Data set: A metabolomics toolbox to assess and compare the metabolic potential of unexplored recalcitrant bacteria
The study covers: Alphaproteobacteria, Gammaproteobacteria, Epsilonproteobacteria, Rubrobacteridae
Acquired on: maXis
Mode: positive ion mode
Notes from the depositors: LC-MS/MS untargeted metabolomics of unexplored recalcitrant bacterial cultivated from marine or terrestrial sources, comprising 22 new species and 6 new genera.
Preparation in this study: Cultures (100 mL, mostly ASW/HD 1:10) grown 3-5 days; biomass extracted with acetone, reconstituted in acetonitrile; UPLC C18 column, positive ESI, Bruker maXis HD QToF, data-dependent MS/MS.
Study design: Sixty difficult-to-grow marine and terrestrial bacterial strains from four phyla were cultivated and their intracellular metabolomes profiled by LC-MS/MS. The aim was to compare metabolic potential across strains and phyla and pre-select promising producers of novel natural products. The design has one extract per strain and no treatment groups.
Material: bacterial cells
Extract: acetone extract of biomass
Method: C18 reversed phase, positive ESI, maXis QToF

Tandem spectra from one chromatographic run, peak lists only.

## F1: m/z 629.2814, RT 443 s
<mass>230.116 245.104 257.103 261.099 275.114 291.146 292.149</mass>
<y>19 5 6 20 10 100 22</y>

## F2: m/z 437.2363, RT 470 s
<mass>208.066 210.110 226.075 244.086 249.111 251.126 437.236</mass>
<y>3 7 13 6 2 4 100</y>

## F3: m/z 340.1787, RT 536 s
<mass>171.150 340.178</mass>
<y>5 100</y>

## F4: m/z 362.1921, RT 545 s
<mass>362.191</mass>
<y>100</y>

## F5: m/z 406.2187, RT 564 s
<mass>406.218</mass>
<y>100</y>

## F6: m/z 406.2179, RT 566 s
<mass>89.060 406.218</mass>
<y>2 100</y>

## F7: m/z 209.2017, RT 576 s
<mass>70.065 127.123 209.202</mass>
<y>5 11 100</y>

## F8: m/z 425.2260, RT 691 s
<mass>425.225</mass>
<y>100</y>

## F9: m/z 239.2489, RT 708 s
<mass>157.171 239.249</mass>
<y>13 100</y>

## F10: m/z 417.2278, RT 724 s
<mass>199.134 264.175 417.228</mass>
<y>4 5 100</y>

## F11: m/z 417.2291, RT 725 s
<mass>199.134 417.228</mass>
<y>7 100</y>

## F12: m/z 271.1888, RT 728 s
<mass>254.285 255.287 271.189</mass>
<y>26 3 100</y>

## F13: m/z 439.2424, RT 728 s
<mass>199.133 439.241</mass>
<y>4 100</y>

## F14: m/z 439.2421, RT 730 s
<mass>199.134 439.241</mass>
<y>6 100</y>

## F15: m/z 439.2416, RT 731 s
<mass>89.060 199.134 439.242</mass>
<y>4 11 100</y>

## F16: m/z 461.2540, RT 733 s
<mass>199.133 461.254</mass>
<y>3 100</y>

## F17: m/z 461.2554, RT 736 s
<mass>199.133 461.254</mass>
<y>12 100</y>

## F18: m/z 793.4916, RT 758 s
<mass>535.270 793.492</mass>
<y>3 100</y>

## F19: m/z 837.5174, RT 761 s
<mass>579.301 837.518</mass>
<y>3 100</y>

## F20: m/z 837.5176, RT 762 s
<mass>579.301 837.518</mass>
<y>3 100</y>

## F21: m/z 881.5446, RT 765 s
<mass>881.546</mass>
<y>100</y>

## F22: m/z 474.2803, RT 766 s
<mass>474.280</mass>
<y>100</y>

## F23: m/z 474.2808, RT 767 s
<mass>474.280</mass>
<y>100</y>

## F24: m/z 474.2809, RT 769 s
<mass>474.280</mass>
<y>100</y>

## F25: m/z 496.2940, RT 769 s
<mass>496.293</mass>
<y>100</y>

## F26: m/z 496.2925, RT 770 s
<mass>496.293</mass>
<y>100</y>

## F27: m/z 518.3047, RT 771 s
<mass>517.297 518.305</mass>
<y>5 100</y>

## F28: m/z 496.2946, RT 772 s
<mass>496.293</mass>
<y>100</y>

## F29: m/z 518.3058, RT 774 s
<mass>518.307</mass>
<y>100</y>

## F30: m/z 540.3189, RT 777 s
<mass>540.320</mass>
<y>100</y>

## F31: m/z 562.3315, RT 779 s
<mass>561.325 562.332</mass>
<y>4 100</y>

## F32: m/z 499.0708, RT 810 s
<mass>77.039 141.071 152.062 168.057 226.079 231.021 249.032 343.074 405.029 499.072</mass>
<y>13 11 6 6 7 8 6 11 13 100</y>

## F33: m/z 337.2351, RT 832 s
<mass>98.096 116.108 127.037 335.221 337.236</mass>
<y>4 6 6 5 100</y>

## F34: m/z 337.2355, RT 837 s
<mass>98.097 116.107 279.099 335.221 337.236</mass>
<y>6 6 4 4 100</y>

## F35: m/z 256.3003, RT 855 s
<mass>254.268 256.300</mass>
<y>84 100</y>

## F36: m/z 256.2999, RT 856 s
<mass>95.086 144.174 254.267 256.300</mass>
<y>2 3 21 100</y>

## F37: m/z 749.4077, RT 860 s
<mass>749.407</mass>
<y>100</y>

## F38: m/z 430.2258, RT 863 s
<mass>105.070 367.133 430.225</mass>
<y>5 8 100</y>

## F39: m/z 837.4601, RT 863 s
<mass>837.461</mass>
<y>100</y>

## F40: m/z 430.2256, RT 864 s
<mass>105.070 430.225</mass>
<y>17 100</y>

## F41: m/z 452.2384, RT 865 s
<mass>89.060 105.070 121.064 452.238</mass>
<y>2 7 2 100</y>

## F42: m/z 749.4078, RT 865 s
<mass>111.042 112.050 127.036 142.060 155.068 171.063 199.095 243.121 331.172 749.408</mass>
<y>1 1 1 1 1 1 1 1 1 100</y>

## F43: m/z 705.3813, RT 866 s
<mass>111.042 112.050 127.037 199.095 705.382</mass>
<y>1 1 1 2 100</y>

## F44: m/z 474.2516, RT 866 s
<mass>89.060 105.070 133.086 177.113 474.251</mass>
<y>3 7 2 1 100</y>

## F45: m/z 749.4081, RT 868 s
<mass>111.042 112.049 155.069 171.063 199.094 243.121 749.407</mass>
<y>1 1 1 1 1 1 100</y>

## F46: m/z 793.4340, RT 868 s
<mass>111.042 155.068 156.076 171.063 199.095 215.089 243.121 271.152 287.147 793.433</mass>
<y>1 1 1 1 2 1 1 1 2 100</y>

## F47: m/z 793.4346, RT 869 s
<mass>98.034 111.042 127.037 171.063 199.095 271.151 287.147 375.198 463.252 793.434</mass>
<y>1 1 1 1 2 1 2 1 1 100</y>

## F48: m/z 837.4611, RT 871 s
<mass>111.042 155.068 171.063 199.094 243.120 271.152 287.148 331.172 507.278 837.461</mass>
<y>1 1 1 1 1 1 1 1 1 100</y>

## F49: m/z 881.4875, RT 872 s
<mass>98.034 155.068 199.095 215.090 243.120 287.148 375.198 479.247 567.298 881.487</mass>
<y>1 1 2 1 2 2 1 2 1 100</y>

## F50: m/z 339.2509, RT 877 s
<mass>128.107 282.280 283.283 339.251</mass>
<y>6 38 8 100</y>

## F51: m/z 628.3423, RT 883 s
<mass>87.044 89.060 105.070 121.065 133.086 155.100 177.112 199.094 628.343</mass>
<y>2 4 6 3 5 2 2 2 100</y>

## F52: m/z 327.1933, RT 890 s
<mass>105.070 114.092 272.092 325.182 327.193</mass>
<y>7 35 6 6 100</y>

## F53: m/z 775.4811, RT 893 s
<mass>775.481</mass>
<y>100</y>

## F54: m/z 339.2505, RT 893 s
<mass>155.143 186.221 339.251</mass>
<y>14 4 100</y>

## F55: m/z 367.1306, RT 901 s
<mass>100.087 126.103 247.073 248.077 296.307 325.217</mass>
<y>4 3 100 17 5 4</y>

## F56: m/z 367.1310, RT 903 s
<mass>154.086 247.074 248.077 325.215</mass>
<y>4 100 15 3</y>

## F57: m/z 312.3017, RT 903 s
<mass>142.939 239.238 294.291 312.301</mass>
<y>13 6 13 100</y>

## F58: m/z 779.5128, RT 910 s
<mass>777.498 779.514</mass>
<y>2 100</y>

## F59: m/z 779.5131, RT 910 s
<mass>777.497 779.513</mass>
<y>1 100</y>

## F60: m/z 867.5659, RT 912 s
<mass>551.303 867.566</mass>
<y>2 100</y>

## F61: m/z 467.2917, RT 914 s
<mass>89.061 133.086 325.274 465.282 467.291</mass>
<y>5 5 6 4 100</y>

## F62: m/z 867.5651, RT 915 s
<mass>551.304 865.550 867.565</mass>
<y>2 3 100</y>

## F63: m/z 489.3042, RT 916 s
<mass>89.060 133.086 289.155 307.264 325.275 487.288 489.304</mass>
<y>2 3 2 1 5 3 100</y>

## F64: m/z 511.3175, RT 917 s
<mass>133.086 325.275 509.308 511.318</mass>
<y>4 4 5 100</y>

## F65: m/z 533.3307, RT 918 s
<mass>89.060 133.086 325.275 531.316 533.330</mass>
<y>2 3 4 2 100</y>

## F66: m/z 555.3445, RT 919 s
<mass>289.155 325.274 553.333 555.344</mass>
<y>4 4 13 100</y>

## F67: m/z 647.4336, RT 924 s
<mass>365.136 645.418 647.434</mass>
<y>4 19 100</y>

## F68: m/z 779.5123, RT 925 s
<mass>777.496 779.510</mass>
<y>7 100</y>

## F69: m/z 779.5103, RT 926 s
<mass>463.249 777.494 779.510</mass>
<y>1 10 100</y>

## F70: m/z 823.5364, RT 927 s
<mass>507.276 821.523 823.537</mass>
<y>1 9 100</y>

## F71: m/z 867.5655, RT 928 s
<mass>551.304 865.547 867.564</mass>
<y>1 9 100</y>

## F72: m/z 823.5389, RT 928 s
<mass>665.373 821.522 823.538</mass>
<y>1 12 100</y>

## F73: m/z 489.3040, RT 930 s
<mass>89.060 133.086 325.274 486.783 487.287 489.303</mass>
<y>4 2 4 3 2 100</y>

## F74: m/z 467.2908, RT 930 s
<mass>81.070 89.060 133.086 177.112 257.295 325.275 464.767 467.290</mass>
<y>2 5 7 3 2 9 3 100</y>

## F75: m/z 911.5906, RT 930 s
<mass>595.330 909.575 911.591</mass>
<y>3 13 100</y>

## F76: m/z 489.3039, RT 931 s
<mass>89.060 133.087 177.112 325.275 326.277 486.783 487.285 487.792 489.303</mass>
<y>4 3 3 6 2 3 2 2 100</y>

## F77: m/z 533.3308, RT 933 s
<mass>89.060 133.085 325.275 530.807 531.312 533.330</mass>
<y>2 2 4 3 3 100</y>

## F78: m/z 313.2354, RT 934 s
<mass>91.055 311.199 313.236</mass>
<y>6 5 100</y>

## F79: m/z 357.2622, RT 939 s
<mass>142.123 317.154 357.262</mass>
<y>4 5 100</y>

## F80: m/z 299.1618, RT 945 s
<mass>297.310 299.162</mass>
<y>100 16</y>

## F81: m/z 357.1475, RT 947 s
<mass>355.154 357.147</mass>
<y>5 100</y>

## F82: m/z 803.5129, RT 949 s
<mass>296.307 803.512</mass>
<y>4 100</y>

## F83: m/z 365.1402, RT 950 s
<mass>243.100 244.104 365.137</mass>
<y>11 2 100</y>

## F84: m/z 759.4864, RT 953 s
<mass>305.250 357.149 463.252 535.272 757.467 759.487</mass>
<y>1 1 1 2 1 100</y>

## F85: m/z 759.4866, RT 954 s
<mass>305.247 463.251 535.270 759.485</mass>
<y>2 1 2 100</y>

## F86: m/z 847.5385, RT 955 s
<mass>199.094 305.247 551.301 623.323 624.326 845.520 847.539</mass>
<y>1 1 1 2 1 1 100</y>

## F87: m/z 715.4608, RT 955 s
<mass>305.248 713.446 715.460</mass>
<y>2 2 100</y>

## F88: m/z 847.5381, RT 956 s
<mass>305.249 551.304 623.325 624.328 845.518 847.538</mass>
<y>1 1 3 1 1 100</y>

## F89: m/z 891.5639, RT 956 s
<mass>595.331 667.350 668.353 889.549 891.564</mass>
<y>2 3 1 1 100</y>

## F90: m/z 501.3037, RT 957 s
<mass>79.054 261.223 305.247 499.324 501.303</mass>
<y>1 1 3 2 100</y>

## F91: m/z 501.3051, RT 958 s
<mass>81.070 93.070 261.223 305.249 499.325 501.303</mass>
<y>1 2 1 2 2 100</y>

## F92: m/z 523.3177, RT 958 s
<mass>305.247 523.316</mass>
<y>2 100</y>

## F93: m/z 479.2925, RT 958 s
<mass>261.222 479.290</mass>
<y>3 100</y>

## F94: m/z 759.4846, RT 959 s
<mass>305.249 463.252 535.271 549.287 759.486</mass>
<y>1 1 1 1 100</y>

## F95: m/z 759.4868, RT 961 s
<mass>133.086 305.248 463.250 535.272 549.288 759.485</mass>
<y>1 2 1 1 1 100</y>

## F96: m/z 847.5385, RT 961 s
<mass>305.247 551.303 552.306 623.323 624.325 637.340 847.538</mass>
<y>1 2 1 2 1 1 100</y>

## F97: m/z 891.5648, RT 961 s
<mass>243.120 595.329 596.331 667.350 668.354 681.364 889.544 891.563</mass>
<y>1 1 1 2 1 1 1 100</y>

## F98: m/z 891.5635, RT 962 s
<mass>199.096 305.247 551.303 595.330 596.331 667.351 668.357 681.364 891.565</mass>
<y>1 1 1 2 1 2 1 1 100</y>

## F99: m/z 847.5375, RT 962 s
<mass>89.060 305.250 551.304 623.325 624.326 637.341 847.539</mass>
<y>1 1 1 2 1 1 100</y>

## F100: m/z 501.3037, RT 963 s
<mass>67.054 79.054 81.070 91.054 93.070 95.086 243.212 261.222 305.248 501.303</mass>
<y>1 1 1 1 1 1 1 1 2 100</y>
